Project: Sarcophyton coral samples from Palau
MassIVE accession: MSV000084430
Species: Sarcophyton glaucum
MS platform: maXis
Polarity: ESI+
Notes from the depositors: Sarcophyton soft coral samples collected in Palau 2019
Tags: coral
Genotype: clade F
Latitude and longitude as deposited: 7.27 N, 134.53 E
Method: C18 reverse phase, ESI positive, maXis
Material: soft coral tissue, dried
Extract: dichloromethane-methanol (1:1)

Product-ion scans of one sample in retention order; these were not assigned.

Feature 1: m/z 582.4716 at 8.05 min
mass_to_charge = [582.471,267.144,84.994,157.025,144.074,257.231,147.091,137.105,239.219,165.103,123.088,268.148,119.055,95.053,81.035,258.236,107.054,121.072,199.128,133.073,275.243,145.075,173.109,211.129,183.097,159.093,567.418,297.196];
int = [999,336,200,162,61,60,50,49,48,48,47,43,39,34,28,27,25,24,23,22,21,21,19,19,17,16,15,14];

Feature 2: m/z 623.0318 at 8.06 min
mass_to_charge = [623.031,540.004,339.182,477.984,558.015,475.989,393.963,455.981,338.174,415.965,413.970,340.185,541.008,331.941,351.950,457.979,289.930,607.414];
int = [999,768,552,302,250,165,148,127,104,98,95,91,82,68,54,44,37,36];

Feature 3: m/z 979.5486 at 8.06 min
mass_to_charge = [979.546,677.316,705.348,678.322,976.641,184.052,706.362,977.655,625.423,658.421,817.482,623.402,975.609,659.426,818.490,641.421,341.196,405.143,657.421,597.393,355.179,629.421,347.093,901.605,281.175,660.440,145.076,976.743];
int = [999,80,58,36,29,27,27,24,20,19,18,16,16,14,13,13,12,12,12,12,11,11,10,10,9,9,9,9];

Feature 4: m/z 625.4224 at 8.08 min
mass_to_charge = [622.028,623.032,339.182,625.422,540.003,623.407,477.985,558.016,475.989,338.174,340.186,393.962,455.982,415.965,541.008,413.969,331.943,351.950,607.412,289.931];
int = [999,241,168,164,117,74,49,43,32,32,32,30,29,23,20,20,17,13,12,12];

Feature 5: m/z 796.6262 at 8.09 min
mass_to_charge = [184.051,104.076,132.075,796.624,185.054,178.085,465.258,124.971,86.063,472.360,544.359,794.609,133.077,313.262];
int = [999,292,142,77,71,32,28,23,20,17,17,16,12,12];

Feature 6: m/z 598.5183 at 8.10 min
mass_to_charge = [381.194,596.486,147.091,397.192,541.365,183.098,187.126,107.055,121.072,321.170,135.090,595.396,105.039,161.106,299.188,119.056,163.124,285.207,189.145,339.179,595.435,583.415,175.088,382.198,109.069,340.182,161.070,322.177];
int = [999,472,293,260,250,244,238,209,203,198,192,170,164,158,155,153,144,143,141,139,128,125,124,120,119,112,108,102];

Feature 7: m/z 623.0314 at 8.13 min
mass_to_charge = [623.032,540.003,339.182,477.985,558.014,475.989,455.982,393.962,413.968,415.966,541.005,331.942,340.188,351.952,289.931,457.979,353.945,269.922,478.983,287.935,373.954,290.916];
int = [999,864,346,334,268,206,187,185,135,126,101,98,80,79,66,58,46,45,40,38,37,37];

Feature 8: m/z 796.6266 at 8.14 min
mass_to_charge = [184.051,104.076,132.074,796.626,185.055,465.257,178.085,466.258,124.972,544.365,86.063,794.609,472.361,186.057];
int = [999,248,126,70,66,59,22,19,18,17,16,15,13,12];

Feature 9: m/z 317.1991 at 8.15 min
mass_to_charge = [133.075,145.075,119.057,105.039,159.092,107.055,147.091,121.072,173.110,135.090,131.058,171.093,135.053,157.078,161.071,185.110,143.059,93.038,169.078,183.095,109.071,95.053,161.109,227.124,215.125,187.090,170.082,211.128];
int = [999,943,790,753,724,680,672,669,624,546,507,493,483,473,457,441,440,425,410,379,342,339,327,325,323,317,313,310];

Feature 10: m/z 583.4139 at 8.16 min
mass_to_charge = [157.077,183.094,209.112,145.075,173.110,171.093,121.072,133.074,119.057,159.092,199.127,147.091,195.095,107.054,143.059,197.113,185.111,211.129,131.058,105.039,169.078,275.162,261.149,283.191,221.114,235.131,135.090,207.096];
int = [999,861,852,780,742,730,713,646,637,605,589,565,513,477,474,464,438,435,430,426,423,404,404,398,371,350,350,345];

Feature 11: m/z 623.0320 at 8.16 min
mass_to_charge = [623.032,540.003,477.986,558.015,339.183,475.990,455.982,393.963,413.970,415.966,541.006,331.943,340.189,351.950,353.944,289.930,338.176,478.985,457.979,395.959,291.925,269.923,373.954];
int = [999,799,332,254,192,182,151,151,101,93,90,86,86,54,44,43,43,43,39,39,38,38,38];

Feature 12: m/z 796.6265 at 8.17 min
mass_to_charge = [184.051,104.076,132.074,796.623,185.054,333.230,178.086,124.971,86.062,544.362,472.360,465.256,313.261,763.460,186.056];
int = [999,240,101,72,67,30,20,17,14,14,14,12,11,11,11];

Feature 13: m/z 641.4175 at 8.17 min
mass_to_charge = [641.418,355.178,520.505,518.490,502.496,639.406,264.254,356.182,500.480,339.182,262.238,280.249,325.199,353.161,501.483,357.187,341.198,638.407,340.185,519.490,371.173,339.146,625.219,389.191,327.214,109.069,322.331,625.417];
int = [999,770,247,224,191,187,165,155,155,139,110,101,75,70,66,54,48,46,44,41,41,39,37,32,30,25,25,25];

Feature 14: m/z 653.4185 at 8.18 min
mass_to_charge = [367.179,653.418,368.182,339.182,369.185,309.206];
int = [999,259,231,30,27,22];

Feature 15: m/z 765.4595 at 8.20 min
mass_to_charge = [184.051,765.459,489.242,517.275,490.245,185.055,518.276,124.972,763.494,428.367,321.303,104.076,429.366,449.264];
int = [999,720,125,93,37,35,25,24,21,20,14,11,10,10];

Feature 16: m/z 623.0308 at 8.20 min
mass_to_charge = [623.032,540.003,477.985,339.182,558.015,393.963,475.989,455.982,415.965,331.943,413.970,607.413,541.006,351.950,340.187,457.979,395.958,290.913,289.932];
int = [999,783,275,255,223,160,151,134,106,96,88,80,71,54,50,47,40,39,36];

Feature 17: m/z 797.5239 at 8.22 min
mass_to_charge = [184.051,104.076,132.074,333.231,185.056,178.085,86.062,133.075,428.366,795.482,472.364,159.093,105.078,124.970,334.233,359.247,119.056,186.056,175.125];
int = [999,260,105,57,49,33,20,18,17,16,16,15,15,15,13,12,11,10,10];

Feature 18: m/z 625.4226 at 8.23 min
mass_to_charge = [622.029,623.031,625.423,540.003,339.182,477.985,558.014,623.406,340.187,475.988,393.963,541.006,455.982,415.966,413.969,331.942,341.197,351.951];
int = [999,244,147,135,92,55,45,43,30,29,28,27,25,23,19,17,14,12];

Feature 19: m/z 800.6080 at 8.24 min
mass_to_charge = [800.607,184.051,104.076,132.074,185.055,428.366,178.085,797.628,472.359,105.078,86.063,133.077,333.229,798.630,186.055,544.363];
int = [999,215,190,87,25,19,18,13,12,11,9,8,7,6,6,5];

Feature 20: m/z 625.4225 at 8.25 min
mass_to_charge = [622.028,623.032,625.422,540.004,339.182,623.407,477.985,340.187,558.014,475.989,393.963,541.007,455.981,415.966,413.970,331.943,351.949,341.194];
int = [999,242,135,130,112,60,46,42,41,31,27,26,25,18,16,15,11,11];

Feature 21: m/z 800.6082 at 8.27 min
mass_to_charge = [800.608,184.051,104.076,132.074,185.054,797.629,428.367,178.086,472.359,86.063,105.079,133.077,544.362,798.638,186.056];
int = [999,236,204,86,28,19,17,16,13,10,9,8,8,8,6];

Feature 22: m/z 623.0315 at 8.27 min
mass_to_charge = [623.032,540.004,339.183,477.985,558.016,393.962,475.989,455.981,413.970,415.966,340.186,331.944,541.004,351.950,457.978,289.931,353.947];
int = [999,859,563,319,276,183,161,142,138,131,103,86,83,54,54,45,45];

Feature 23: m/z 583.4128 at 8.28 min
mass_to_charge = [209.113,183.095,157.077,269.164,147.091,145.075,171.093,173.108,143.060,195.096,119.055,84.994,159.092,133.076,121.071,221.115,223.128,199.126,185.110,197.111,105.039,237.145,167.120,131.059,135.090,95.053,169.078,235.128];
int = [999,968,842,811,685,652,631,592,557,538,495,486,480,477,471,466,463,462,457,420,419,418,406,404,384,380,366,366];

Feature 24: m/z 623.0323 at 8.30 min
mass_to_charge = [623.032,540.003,339.182,477.985,558.016,475.989,455.983,393.962,415.966,340.185,413.971,331.943,541.010,351.950,457.978,289.930,353.945,333.939,329.946,373.953];
int = [999,689,591,275,219,173,136,135,115,110,104,92,91,64,46,37,37,36,36,36];

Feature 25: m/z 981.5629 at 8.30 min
mass_to_charge = [981.562,625.424,731.367,979.669,978.654,642.423,184.052,626.424,979.601,641.422,317.200,653.325,654.319,671.396,359.208,665.427,623.406,705.352,978.721,732.375,301.206,333.197,339.178,669.428,669.368,355.179,679.332,659.227];
int = [999,61,59,37,36,35,26,26,24,22,21,21,15,15,15,15,14,14,14,13,13,13,13,12,12,12,11,11];

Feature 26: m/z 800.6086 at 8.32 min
mass_to_charge = [800.608,184.051,104.076,132.074,185.054,428.368,178.085,797.630,86.062,105.079,798.631,472.360,429.371,124.971,186.056,544.361,133.078];
int = [999,266,189,81,37,29,21,17,11,10,10,9,8,7,7,7,6];

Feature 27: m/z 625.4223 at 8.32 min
mass_to_charge = [622.029,623.033,339.183,625.423,540.004,340.186,477.984,558.015,623.408,393.963,455.982,475.990,415.967,541.005,413.970,331.942,309.205,351.950];
int = [999,256,192,177,136,51,42,38,32,30,28,22,21,18,16,16,13,13];

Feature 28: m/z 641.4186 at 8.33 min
mass_to_charge = [355.178,641.421,520.506,356.181,518.489,500.480,264.254,502.495,639.405,339.183,280.248,262.239,388.198,341.197,638.506,357.189,503.496,340.186,325.199,501.482,353.162,519.495,521.516,639.502,389.193,327.217,265.258,623.407];
int = [999,950,220,215,204,194,185,179,145,139,122,101,79,71,53,52,52,51,42,41,39,36,36,35,33,32,30,26];

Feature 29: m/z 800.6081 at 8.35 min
mass_to_charge = [800.608,184.051,104.076,132.074,185.054,428.366,797.629,178.084,105.079,472.361,798.629,429.373,86.063,798.578,544.362,124.971,186.055,133.077];
int = [999,300,199,91,42,32,20,17,15,12,11,8,7,7,6,6,6,6];

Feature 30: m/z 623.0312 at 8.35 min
mass_to_charge = [623.031,540.003,339.182,477.984,558.014,393.963,455.982,475.989,415.966,413.970,541.006,340.186,331.942,351.950,457.978,289.931];
int = [999,886,396,320,273,174,163,157,117,107,98,84,77,72,69,50];

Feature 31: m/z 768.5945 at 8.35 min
mass_to_charge = [184.051,765.460,766.460,768.594,185.055,491.261,515.258,321.301,124.972,516.262,186.055,709.513];
int = [999,216,120,63,44,32,25,23,14,12,12,11];

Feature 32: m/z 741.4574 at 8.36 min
mass_to_charge = [184.051,741.458,491.259,185.054,613.556,614.559,681.485,555.494,313.262,492.256,307.216,739.423,124.971,697.409,738.555,428.366,104.076,739.568,679.396,86.063,149.071,434.332];
int = [999,326,85,50,38,29,25,22,21,21,20,20,17,16,15,14,14,14,13,13,12,10];

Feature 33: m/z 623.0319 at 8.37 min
mass_to_charge = [623.032,540.003,339.183,477.984,558.015,475.989,393.963,455.983,413.970,415.965,331.943,541.007,289.929,351.951,457.977,340.187,291.925,373.954,353.947,287.933,290.913];
int = [999,766,314,306,241,173,172,150,126,96,92,91,61,60,52,52,40,39,37,35,35];

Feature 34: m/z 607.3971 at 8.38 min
mass_to_charge = [355.178,607.395,356.182,337.167,357.191,311.186,149.107,589.379,605.406,121.072,187.126,147.093,338.173,177.143,131.058,171.092,586.431,297.193,604.442,159.091,107.054,237.051,299.187,109.068,135.088,197.112,203.123,312.189];
int = [999,760,228,92,65,38,34,30,26,25,25,24,24,23,23,21,21,21,21,20,20,20,20,20,19,19,18,18];

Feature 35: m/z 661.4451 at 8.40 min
mass_to_charge = [357.194,358.198,661.443,339.182,359.203,659.437,340.188,355.179,341.197,658.417,356.183];
int = [999,227,142,121,36,35,28,20,17,14,10];

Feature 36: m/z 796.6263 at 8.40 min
mass_to_charge = [184.051,104.076,796.627,132.074,185.055,124.972,86.062,793.482,178.084,186.056];
int = [999,112,85,61,56,19,14,13,12,11];

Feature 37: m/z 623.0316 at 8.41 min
mass_to_charge = [623.032,540.004,339.183,477.985,558.016,475.989,393.964,455.981,413.970,415.963,331.942,541.008,351.950,340.186,289.929,457.977,309.206,478.986,373.956];
int = [999,795,319,288,255,176,166,153,100,88,80,76,61,59,49,45,42,39,38];

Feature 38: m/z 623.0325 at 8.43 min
mass_to_charge = [623.032,540.004,339.182,477.984,558.016,475.989,393.963,455.982,331.942,413.968,541.006,415.963,351.950,340.187,457.978,289.929,353.946,341.197,478.983];
int = [999,820,378,324,273,175,157,144,122,118,101,99,71,67,56,51,44,42,39];

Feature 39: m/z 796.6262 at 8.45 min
mass_to_charge = [184.051,104.076,796.624,185.054,132.074,124.971,86.062,178.085];
int = [999,113,80,60,45,21,14,14];

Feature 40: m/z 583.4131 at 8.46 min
mass_to_charge = [157.076,209.114,173.109,183.095,145.075,143.060,171.092,159.092,169.078,199.128,121.072,197.113,221.114,119.057,487.315,133.075,185.111,147.091,353.163,105.039,275.165,223.129,131.057,247.131,249.147,237.145,221.133,283.194];
int = [999,770,714,696,675,599,562,532,519,513,497,484,480,473,454,418,390,372,349,341,324,319,318,310,310,309,308,305];

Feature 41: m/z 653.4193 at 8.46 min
mass_to_charge = [653.418,367.179,368.181,353.199,339.182,651.424,353.163,369.192,325.201,399.207,84.994,341.199,650.380,371.211,340.188,354.200,339.243,650.532,301.204,400.217,323.184,337.160,187.091,159.093,371.173,311.212,319.216,251.148];
int = [999,438,130,70,57,52,35,31,30,27,25,22,20,16,16,15,13,12,12,12,11,10,10,10,10,9,9,9];

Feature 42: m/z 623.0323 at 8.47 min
mass_to_charge = [623.032,540.003,477.985,558.015,339.182,475.989,393.962,455.983,371.210,415.965,413.970,541.006,331.943,351.950,457.981,341.197,289.929,621.407,340.187,353.947];
int = [999,777,314,272,215,169,163,142,118,103,94,89,87,59,51,50,43,42,40,38];

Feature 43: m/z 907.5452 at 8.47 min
mass_to_charge = [907.546,659.364,651.299,660.366,745.494,104.076,313.263,652.306,184.051,132.073,904.686,903.677,347.084,905.581];
int = [999,54,27,19,10,10,9,8,6,6,6,6,6,5];

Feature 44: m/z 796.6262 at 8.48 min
mass_to_charge = [184.051,104.076,796.626,185.054,132.074,124.971,86.062];
int = [999,74,65,62,30,16,15];

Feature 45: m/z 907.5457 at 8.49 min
mass_to_charge = [907.546,659.363,651.299,660.364,652.303,104.075,745.485,746.495,132.074,905.591,313.259,184.051];
int = [999,73,25,18,12,11,10,10,7,6,6,5];

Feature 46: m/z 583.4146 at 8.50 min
mass_to_charge = [157.076,173.110,145.075,119.057,133.073,159.092,161.108,135.090,171.093,307.214,175.124,197.112,107.055,121.072,147.090,209.111,185.110,183.095,105.039,333.230,149.107,261.148,241.178,223.130,143.059,199.127,131.057,259.189];
int = [999,965,832,827,798,778,755,713,671,669,629,601,596,595,573,543,533,532,527,522,504,473,470,457,447,429,420,397];

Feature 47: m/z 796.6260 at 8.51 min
mass_to_charge = [184.051,796.625,185.054,104.076,132.074,124.971,793.482,86.062];
int = [999,74,62,60,24,19,14,13];

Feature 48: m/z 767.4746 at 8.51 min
mass_to_charge = [767.474,184.051,491.258,517.274,492.260,518.278,333.230,185.054,765.512,493.267,519.282,307.214,321.302,133.074,469.271,124.971,161.109,119.057,331.214,86.062,259.189,203.031,175.124,91.006,334.233,145.074];
int = [999,484,161,107,43,35,22,21,17,9,9,9,8,8,7,7,7,6,6,6,5,5,5,5,5,5];

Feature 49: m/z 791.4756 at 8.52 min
mass_to_charge = [184.051,791.474,517.274,515.259,516.262,518.278,456.399,124.970,789.514,104.076,185.055,788.572,243.067,86.063];
int = [999,623,102,102,27,27,19,16,14,13,13,11,10,10];

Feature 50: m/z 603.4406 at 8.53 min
mass_to_charge = [333.231,159.093,161.107,133.074,603.433,175.124,173.109,171.093,147.092,145.074,135.089,601.404,95.053,119.056,241.178,121.072,259.189,197.113,199.127,105.039,183.095,163.122,227.165,213.145,93.036,239.164,201.143,225.144];
int = [999,991,985,881,797,781,768,723,718,624,621,600,585,578,547,527,519,503,501,470,470,458,458,454,441,437,429,412];

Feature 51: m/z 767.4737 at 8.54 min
mass_to_charge = [767.475,184.051,491.258,517.274,492.262,518.277,185.054,333.233,321.303,161.108,307.213,493.264,135.089,765.498,124.971,133.074,259.190,91.021,175.124,519.279,147.091,331.219,127.011,243.066,173.110,241.180];
int = [999,787,181,145,54,37,33,30,21,17,13,13,13,12,12,11,11,10,10,10,9,9,9,9,9,8];
